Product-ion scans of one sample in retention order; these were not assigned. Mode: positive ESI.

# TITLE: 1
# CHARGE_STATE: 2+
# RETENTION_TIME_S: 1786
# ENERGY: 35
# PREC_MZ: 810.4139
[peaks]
[736.614, 100];
[680.602, 32];
[679.802, 30];
[1164.513, 19];
[737.607, 16];
[788.053, 13];
[722.657, 13];
[666.122, 13];
[802.115, 12];
[1165.481, 11];
[1065.421, 9];
[1221.526, 7];
[1222.534, 5];
[793.019, 5]

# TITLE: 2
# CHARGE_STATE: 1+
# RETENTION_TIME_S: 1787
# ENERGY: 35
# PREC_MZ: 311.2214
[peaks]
[293.137, 100];
[275.245, 37];
[283.086, 5]

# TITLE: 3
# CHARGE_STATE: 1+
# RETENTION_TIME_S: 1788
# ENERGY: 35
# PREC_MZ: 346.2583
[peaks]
[172.939, 100];
[311.033, 56];
[293.297, 39];
[275.281, 25];
[155.075, 20];
[213.049, 10]

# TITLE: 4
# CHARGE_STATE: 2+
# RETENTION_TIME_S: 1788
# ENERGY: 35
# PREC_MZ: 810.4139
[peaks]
[736.582, 100];
[679.891, 29];
[680.543, 23];
[1164.464, 17];
[737.566, 17];
[722.696, 12];
[801.694, 11];
[1165.499, 10];
[787.870, 9];
[666.503, 8];
[788.546, 7];
[1221.390, 7];
[665.803, 6];
[1065.451, 6]

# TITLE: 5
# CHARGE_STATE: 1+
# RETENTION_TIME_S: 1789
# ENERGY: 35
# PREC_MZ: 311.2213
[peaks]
[293.157, 100];
[275.226, 39];
[283.110, 5]

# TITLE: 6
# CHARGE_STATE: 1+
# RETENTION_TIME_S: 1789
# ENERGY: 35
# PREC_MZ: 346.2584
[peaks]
[172.948, 100];
[293.222, 41];
[311.041, 41];
[275.219, 27];
[155.062, 21];
[310.223, 13];
[213.129, 7]

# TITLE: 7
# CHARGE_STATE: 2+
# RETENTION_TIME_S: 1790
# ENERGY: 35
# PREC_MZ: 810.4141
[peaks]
[736.392, 100];
[737.066, 94];
[680.114, 91];
[1164.466, 34];
[722.646, 25];
[666.096, 23];
[801.785, 21];
[788.512, 19];
[1165.454, 19];
[681.109, 17];
[787.834, 14];
[1065.379, 14];
[1221.466, 13];
[1222.533, 10]

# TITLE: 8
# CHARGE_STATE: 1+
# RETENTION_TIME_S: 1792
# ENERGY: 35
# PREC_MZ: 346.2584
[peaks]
[172.905, 100];
[310.893, 52];
[293.125, 44];
[275.208, 27];
[155.060, 21];
[212.937, 12];
[327.227, 7]

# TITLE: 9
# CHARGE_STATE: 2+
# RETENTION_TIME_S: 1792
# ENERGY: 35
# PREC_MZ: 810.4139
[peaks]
[736.586, 100];
[680.084, 50];
[737.569, 18];
[1164.470, 18];
[788.065, 15];
[666.088, 14];
[801.961, 13];
[722.633, 12];
[1165.503, 12];
[681.068, 10];
[1221.535, 8];
[1065.492, 7];
[1066.452, 6];
[793.365, 4]

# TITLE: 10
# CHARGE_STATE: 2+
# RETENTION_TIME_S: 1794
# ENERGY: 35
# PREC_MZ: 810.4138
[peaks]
[736.376, 100];
[737.125, 92];
[679.870, 51];
[680.535, 41];
[1164.433, 31];
[666.063, 23];
[788.033, 20];
[1165.460, 18];
[801.755, 18];
[722.383, 13];
[723.098, 13];
[1221.554, 12];
[1065.448, 12];
[793.417, 11]

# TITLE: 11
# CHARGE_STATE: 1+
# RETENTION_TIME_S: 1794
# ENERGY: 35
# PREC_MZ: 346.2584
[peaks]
[172.943, 100];
[310.879, 62];
[293.128, 62];
[275.183, 36];
[213.090, 35];
[327.208, 31];
[309.219, 26];
[155.077, 23];
[328.219, 11];
[235.193, 7];
[217.257, 5]

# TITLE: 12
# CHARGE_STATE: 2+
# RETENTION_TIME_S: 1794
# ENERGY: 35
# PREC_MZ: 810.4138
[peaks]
[736.719, 100];
[680.491, 44];
[801.849, 33];
[802.534, 29];
[679.878, 22];
[737.528, 21];
[1164.461, 17];
[1165.480, 15];
[722.743, 13];
[788.221, 12];
[666.583, 9];
[1222.500, 9];
[665.831, 8];
[1065.495, 7]

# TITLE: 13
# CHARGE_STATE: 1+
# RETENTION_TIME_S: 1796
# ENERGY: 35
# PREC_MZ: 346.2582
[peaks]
[172.982, 100];
[327.237, 96];
[212.936, 91];
[309.257, 72];
[311.008, 69];
[293.318, 65];
[275.270, 56];
[310.274, 24];
[328.259, 24];
[155.198, 22];
[292.692, 22];
[217.142, 21];
[235.171, 19];
[253.140, 12]

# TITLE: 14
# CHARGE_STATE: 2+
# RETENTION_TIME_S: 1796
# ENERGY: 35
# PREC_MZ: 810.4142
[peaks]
[736.699, 100];
[802.073, 57];
[680.124, 53];
[737.498, 18];
[1165.535, 18];
[1164.458, 17];
[788.199, 16];
[680.986, 11];
[723.092, 11];
[666.526, 10];
[1065.424, 8];
[1221.468, 7];
[1222.537, 7];
[665.884, 6]

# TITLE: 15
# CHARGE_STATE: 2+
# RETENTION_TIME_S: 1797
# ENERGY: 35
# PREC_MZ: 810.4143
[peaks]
[736.336, 100];
[737.128, 93];
[680.049, 83];
[1164.502, 32];
[722.612, 22];
[1165.547, 19];
[681.050, 16];
[788.661, 16];
[666.647, 15];
[802.213, 15];
[1065.381, 15];
[787.837, 14];
[665.873, 13];
[801.544, 12]

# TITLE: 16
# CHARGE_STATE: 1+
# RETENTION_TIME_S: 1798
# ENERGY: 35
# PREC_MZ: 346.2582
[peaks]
[212.877, 100];
[327.259, 88];
[293.102, 74];
[309.252, 74];
[173.120, 52];
[311.013, 51];
[275.287, 47];
[310.305, 28];
[235.157, 24];
[328.315, 23];
[217.182, 19];
[155.111, 15];
[253.129, 10];
[195.079, 6]

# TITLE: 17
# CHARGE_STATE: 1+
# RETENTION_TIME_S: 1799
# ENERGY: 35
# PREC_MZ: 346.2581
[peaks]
[212.923, 100];
[327.273, 89];
[293.086, 74];
[173.017, 73];
[309.260, 68];
[311.088, 63];
[275.214, 51];
[235.216, 24];
[310.215, 23];
[328.286, 21];
[217.164, 17];
[155.041, 17];
[253.144, 10];
[195.092, 7]

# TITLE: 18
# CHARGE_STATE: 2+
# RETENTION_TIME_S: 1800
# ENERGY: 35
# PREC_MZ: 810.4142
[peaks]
[736.584, 100];
[680.509, 32];
[679.784, 31];
[737.545, 21];
[1164.506, 21];
[788.133, 15];
[666.100, 13];
[722.605, 12];
[801.737, 11];
[1165.518, 11];
[1065.367, 9];
[1221.526, 9];
[793.198, 8];
[1222.582, 6]

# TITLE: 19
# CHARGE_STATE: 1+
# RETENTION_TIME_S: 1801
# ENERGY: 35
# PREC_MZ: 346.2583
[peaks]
[172.993, 100];
[310.816, 98];
[213.062, 98];
[327.250, 87];
[293.237, 82];
[309.222, 71];
[275.273, 59];
[155.107, 25];
[235.240, 21];
[328.380, 20];
[217.172, 20];
[253.172, 14];
[195.142, 9]

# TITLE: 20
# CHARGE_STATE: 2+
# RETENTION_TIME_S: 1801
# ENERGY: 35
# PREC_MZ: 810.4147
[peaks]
[736.534, 100];
[680.108, 51];
[737.563, 24];
[1164.453, 22];
[788.119, 16];
[722.649, 15];
[802.030, 14];
[1165.472, 11];
[1221.525, 9];
[665.995, 9];
[793.699, 9];
[1065.485, 8];
[681.102, 7];
[1222.583, 5]

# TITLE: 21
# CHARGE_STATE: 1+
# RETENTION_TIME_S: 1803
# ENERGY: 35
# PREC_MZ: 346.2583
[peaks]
[172.996, 100];
[212.872, 98];
[310.842, 90];
[293.086, 87];
[327.247, 60];
[275.254, 57];
[309.272, 49];
[155.155, 27];
[235.216, 18];
[328.263, 17];
[217.215, 12];
[195.171, 7];
[309.944, 7];
[253.165, 7]

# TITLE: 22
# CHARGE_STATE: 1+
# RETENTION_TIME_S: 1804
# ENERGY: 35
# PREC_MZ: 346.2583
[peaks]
[172.915, 100];
[212.977, 72];
[293.068, 72];
[311.018, 56];
[275.222, 49];
[327.230, 33];
[309.236, 30];
[155.064, 23];
[310.303, 18];
[235.254, 10];
[328.208, 10];
[217.150, 8];
[195.051, 7];
[253.033, 5]

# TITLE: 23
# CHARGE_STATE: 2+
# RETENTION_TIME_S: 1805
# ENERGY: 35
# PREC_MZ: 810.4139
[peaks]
[736.360, 100];
[737.079, 94];
[680.554, 52];
[679.861, 47];
[1164.524, 38];
[801.769, 26];
[722.635, 22];
[1165.525, 20];
[787.863, 18];
[788.576, 17];
[665.833, 16];
[1221.563, 16];
[1065.437, 14];
[666.571, 13]

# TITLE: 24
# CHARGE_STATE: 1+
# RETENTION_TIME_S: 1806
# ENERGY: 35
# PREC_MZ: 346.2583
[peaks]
[172.969, 100];
[212.940, 70];
[310.874, 61];
[293.265, 60];
[275.210, 41];
[327.207, 29];
[155.100, 23];
[309.279, 23];
[328.224, 8];
[252.989, 8];
[235.154, 7];
[217.168, 4];
[309.946, 4];
[195.245, 4]

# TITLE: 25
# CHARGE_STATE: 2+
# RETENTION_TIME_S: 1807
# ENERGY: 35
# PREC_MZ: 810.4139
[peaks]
[736.574, 100];
[680.485, 30];
[679.829, 27];
[1164.456, 19];
[737.523, 19];
[788.136, 17];
[722.620, 14];
[801.909, 14];
[666.076, 13];
[1165.476, 11];
[1065.443, 8];
[1221.485, 8];
[1222.523, 6];
[1066.434, 5]

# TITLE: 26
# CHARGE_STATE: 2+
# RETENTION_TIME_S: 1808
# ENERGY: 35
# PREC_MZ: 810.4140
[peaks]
[737.036, 100];
[736.322, 90];
[680.069, 81];
[1164.417, 33];
[801.735, 22];
[1165.448, 21];
[666.103, 20];
[722.612, 19];
[681.034, 17];
[787.823, 15];
[1221.475, 14];
[788.594, 14];
[793.182, 13];
[1065.406, 12]

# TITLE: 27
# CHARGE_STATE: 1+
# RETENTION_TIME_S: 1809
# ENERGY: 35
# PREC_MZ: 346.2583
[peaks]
[172.977, 100];
[293.111, 68];
[212.874, 60];
[311.018, 53];
[275.309, 40];
[327.270, 29];
[155.077, 24];
[309.313, 20];
[310.329, 15];
[328.220, 9];
[253.215, 6];
[235.189, 6];
[217.223, 5]

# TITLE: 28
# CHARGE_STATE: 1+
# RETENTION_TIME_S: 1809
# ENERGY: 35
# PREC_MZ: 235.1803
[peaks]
[86.075, 100];
[166.036, 57];
[87.070, 54];
[151.075, 8]

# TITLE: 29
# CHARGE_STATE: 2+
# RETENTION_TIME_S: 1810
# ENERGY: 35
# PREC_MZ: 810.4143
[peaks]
[736.402, 100];
[737.053, 92];
[680.083, 81];
[1164.499, 31];
[722.729, 24];
[681.088, 19];
[666.172, 18];
[1165.546, 18];
[787.827, 16];
[802.135, 16];
[788.486, 13];
[1221.467, 12];
[801.520, 11];
[1065.477, 10]

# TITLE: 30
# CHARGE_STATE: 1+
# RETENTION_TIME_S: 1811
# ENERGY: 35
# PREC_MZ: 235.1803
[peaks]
[86.039, 100];
[166.075, 6];
[87.047, 6]

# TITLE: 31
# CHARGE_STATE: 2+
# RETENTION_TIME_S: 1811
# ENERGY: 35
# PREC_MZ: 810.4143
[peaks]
[736.604, 100];
[679.879, 33];
[801.826, 26];
[680.540, 25];
[1164.423, 16];
[788.107, 16];
[737.420, 14];
[1165.456, 12];
[723.065, 9];
[1221.465, 8];
[1065.494, 8];
[722.400, 8];
[666.457, 7];
[665.789, 7]

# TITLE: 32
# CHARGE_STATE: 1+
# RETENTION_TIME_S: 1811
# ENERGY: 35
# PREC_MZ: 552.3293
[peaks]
[184.068, 100];
[452.172, 67];
[534.258, 48];
[434.354, 13];
[516.267, 4]

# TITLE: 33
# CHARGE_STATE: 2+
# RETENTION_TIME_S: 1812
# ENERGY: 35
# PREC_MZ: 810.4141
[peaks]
[736.376, 100];
[737.063, 95];
[680.083, 93];
[1164.433, 33];
[801.745, 27];
[722.618, 26];
[666.076, 23];
[1165.547, 20];
[1065.374, 15];
[787.843, 14];
[681.098, 14];
[788.634, 14];
[1221.512, 14];
[1222.597, 11]

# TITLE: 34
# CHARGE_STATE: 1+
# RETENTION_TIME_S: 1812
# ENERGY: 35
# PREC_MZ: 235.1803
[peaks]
[86.056, 100];
[166.132, 5]

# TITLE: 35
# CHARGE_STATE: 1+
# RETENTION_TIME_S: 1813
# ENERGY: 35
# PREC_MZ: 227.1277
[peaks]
[209.089, 100]

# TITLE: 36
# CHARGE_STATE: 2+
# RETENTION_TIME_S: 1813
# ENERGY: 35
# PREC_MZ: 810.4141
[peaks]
[737.069, 100];
[680.167, 72];
[736.318, 52];
[801.811, 41];
[802.455, 40];
[1164.486, 23];
[788.263, 21];
[1165.528, 21];
[722.760, 21];
[666.219, 19];
[681.030, 12];
[1065.447, 10];
[1221.581, 10];
[1222.592, 9]

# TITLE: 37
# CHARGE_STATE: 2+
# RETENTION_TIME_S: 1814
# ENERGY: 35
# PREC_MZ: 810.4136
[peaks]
[736.579, 100];
[680.536, 27];
[679.802, 24];
[1164.443, 20];
[737.527, 19];
[788.101, 16];
[801.756, 13];
[666.048, 13];
[1165.447, 10];
[1221.477, 9];
[1065.491, 9];
[722.372, 7];
[723.069, 6];
[994.364, 6]

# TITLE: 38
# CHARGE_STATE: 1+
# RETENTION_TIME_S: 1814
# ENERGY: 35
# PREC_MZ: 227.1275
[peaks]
[209.055, 100]

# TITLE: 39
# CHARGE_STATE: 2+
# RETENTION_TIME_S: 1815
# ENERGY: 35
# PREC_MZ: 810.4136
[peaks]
[736.620, 100];
[680.077, 55];
[801.742, 26];
[737.597, 21];
[1164.439, 18];
[681.120, 13];
[1165.508, 13];
[722.606, 12];
[802.616, 10];
[666.522, 9];
[787.854, 9];
[1065.417, 8];
[665.824, 8];
[788.466, 7]

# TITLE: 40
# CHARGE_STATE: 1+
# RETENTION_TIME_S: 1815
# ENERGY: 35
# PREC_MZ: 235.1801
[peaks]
[86.063, 100];
[166.070, 52];
[87.068, 48];
[151.103, 7]

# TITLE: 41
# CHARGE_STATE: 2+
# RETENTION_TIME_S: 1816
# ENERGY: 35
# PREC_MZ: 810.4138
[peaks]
[736.584, 100];
[679.864, 33];
[680.614, 25];
[737.503, 21];
[1164.495, 20];
[787.987, 16];
[722.695, 13];
[802.029, 12];
[1165.514, 11];
[1065.476, 10];
[793.316, 9];
[665.795, 8];
[666.509, 8];
[1221.530, 7]

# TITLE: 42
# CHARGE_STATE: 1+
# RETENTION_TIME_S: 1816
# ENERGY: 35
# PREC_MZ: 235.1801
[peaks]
[86.032, 100];
[166.093, 7];
[87.041, 6]

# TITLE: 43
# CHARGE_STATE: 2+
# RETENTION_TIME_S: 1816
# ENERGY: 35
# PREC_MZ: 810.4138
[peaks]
[736.610, 100];
[801.908, 30];
[679.803, 25];
[680.411, 24];
[737.650, 21];
[1164.507, 19];
[788.122, 18];
[666.060, 13];
[722.634, 12];
[1165.474, 11];
[681.119, 9];
[1065.487, 8];
[1221.524, 7];
[794.036, 5]

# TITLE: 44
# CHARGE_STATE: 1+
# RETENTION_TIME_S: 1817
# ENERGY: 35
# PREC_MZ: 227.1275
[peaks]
[209.106, 100]

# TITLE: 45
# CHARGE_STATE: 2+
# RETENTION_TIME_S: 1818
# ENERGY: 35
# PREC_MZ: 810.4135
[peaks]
[736.606, 100];
[680.543, 31];
[679.811, 27];
[1164.517, 21];
[737.569, 15];
[801.876, 14];
[788.109, 13];
[666.095, 12];
[1165.545, 10];
[1221.551, 8];
[1065.432, 8];
[722.437, 8];
[723.165, 7];
[727.899, 5]

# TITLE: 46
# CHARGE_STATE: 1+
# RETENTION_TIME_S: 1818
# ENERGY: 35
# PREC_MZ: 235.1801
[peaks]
[86.078, 100];
[166.115, 7]

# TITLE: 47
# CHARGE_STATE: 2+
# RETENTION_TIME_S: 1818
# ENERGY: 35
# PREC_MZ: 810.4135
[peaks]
[736.619, 100];
[680.061, 46];
[801.830, 26];
[737.578, 21];
[1164.449, 17];
[681.175, 13];
[666.240, 11];
[722.641, 11];
[1165.562, 11];
[1065.440, 8];
[1221.439, 8];
[802.629, 8];
[788.478, 7];
[787.820, 7]

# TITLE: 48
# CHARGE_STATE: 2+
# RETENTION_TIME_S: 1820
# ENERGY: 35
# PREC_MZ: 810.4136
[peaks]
[736.540, 100];
[680.527, 33];
[679.785, 31];
[737.507, 21];
[1164.446, 20];
[788.109, 16];
[801.774, 14];
[722.643, 13];
[666.095, 12];
[1165.460, 11];
[1065.468, 8];
[1221.558, 7];
[793.190, 6];
[1222.576, 6]

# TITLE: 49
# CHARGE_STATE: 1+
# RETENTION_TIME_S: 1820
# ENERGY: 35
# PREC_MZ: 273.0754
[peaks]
[153.012, 100];
[146.994, 72];
[148.067, 8];
[154.096, 7];
[189.033, 6];
[119.034, 5];
[231.005, 4]

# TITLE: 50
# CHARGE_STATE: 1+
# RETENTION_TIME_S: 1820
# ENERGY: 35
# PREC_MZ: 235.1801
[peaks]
[86.067, 100];
[166.038, 5]

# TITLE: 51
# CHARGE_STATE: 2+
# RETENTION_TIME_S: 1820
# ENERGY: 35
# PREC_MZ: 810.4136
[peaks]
[736.756, 100];
[802.566, 52];
[680.383, 45];
[737.581, 34];
[679.770, 20];
[1165.511, 19];
[801.798, 19];
[722.774, 19];
[788.488, 17];
[666.341, 17];
[1164.497, 17];
[681.046, 14];
[1222.502, 9];
[1066.410, 9]

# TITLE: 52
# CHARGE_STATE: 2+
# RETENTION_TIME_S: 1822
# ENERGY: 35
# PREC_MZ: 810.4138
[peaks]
[736.585, 100];
[679.885, 35];
[680.571, 26];
[1164.476, 22];
[737.539, 21];
[788.083, 16];
[666.075, 15];
[801.913, 14];
[1165.504, 13];
[723.088, 10];
[722.342, 9];
[1065.502, 8];
[1221.505, 8];
[1222.515, 5]

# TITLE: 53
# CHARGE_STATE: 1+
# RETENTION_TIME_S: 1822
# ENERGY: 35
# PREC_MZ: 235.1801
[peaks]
[86.041, 100];
[87.123, 6];
[166.187, 6]

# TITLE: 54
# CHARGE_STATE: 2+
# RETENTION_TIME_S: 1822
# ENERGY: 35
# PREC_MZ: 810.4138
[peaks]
[737.143, 100];
[680.142, 73];
[736.444, 67];
[802.498, 47];
[801.828, 35];
[1165.503, 24];
[1164.438, 22];
[788.207, 22];
[666.408, 20];
[722.712, 19];
[680.988, 19];
[1222.507, 12];
[1066.501, 9];
[1221.475, 9]

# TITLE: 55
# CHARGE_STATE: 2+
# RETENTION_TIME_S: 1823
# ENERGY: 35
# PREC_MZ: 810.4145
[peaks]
[736.290, 100];
[736.922, 85];
[679.851, 54];
[680.569, 48];
[1164.441, 33];
[737.563, 30];
[1165.495, 24];
[801.759, 22];
[722.461, 17];
[665.865, 17];
[788.616, 16];
[787.809, 15];
[666.593, 15];
[723.221, 15]

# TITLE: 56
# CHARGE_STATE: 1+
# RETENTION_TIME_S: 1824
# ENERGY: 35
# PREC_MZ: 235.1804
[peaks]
[86.075, 100];
[166.161, 6]

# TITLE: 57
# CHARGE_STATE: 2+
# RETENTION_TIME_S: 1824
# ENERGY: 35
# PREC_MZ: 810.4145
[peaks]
[737.041, 100];
[680.116, 80];
[736.334, 62];
[801.847, 54];
[802.482, 38];
[1164.446, 26];
[788.209, 21];
[1165.525, 20];
[722.680, 19];
[666.571, 14];
[665.905, 12];
[1221.571, 12];
[681.093, 12];
[1065.421, 11]

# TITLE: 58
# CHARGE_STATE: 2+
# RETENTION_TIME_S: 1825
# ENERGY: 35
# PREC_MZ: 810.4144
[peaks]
[736.606, 100];
[679.886, 30];
[680.566, 27];
[1164.482, 19];
[737.538, 17];
[666.130, 15];
[801.837, 14];
[722.664, 12];
[1165.602, 11];
[787.839, 9];
[1065.479, 8];
[1221.500, 8];
[793.177, 6];
[1222.513, 6]

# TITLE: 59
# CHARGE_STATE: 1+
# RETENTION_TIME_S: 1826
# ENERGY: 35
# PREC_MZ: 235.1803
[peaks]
[86.079, 100];
[166.036, 52];
[151.035, 8]

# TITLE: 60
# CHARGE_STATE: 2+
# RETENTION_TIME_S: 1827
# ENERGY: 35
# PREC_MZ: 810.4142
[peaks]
[737.165, 100];
[736.328, 96];
[680.063, 89];
[1164.452, 34];
[801.742, 24];
[722.653, 24];
[681.025, 19];
[1165.489, 18];
[787.867, 16];
[666.628, 15];
[665.863, 14];
[788.575, 14];
[1221.497, 12];
[1065.439, 11]

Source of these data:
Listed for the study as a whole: Jatropha curcas, blank sample
Instrument: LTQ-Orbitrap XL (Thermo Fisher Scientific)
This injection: organism: Jatropha curcas; dev stage: stage 1 (female flower-buds); isolate: KDRI2022_SE15_JC0001
Title: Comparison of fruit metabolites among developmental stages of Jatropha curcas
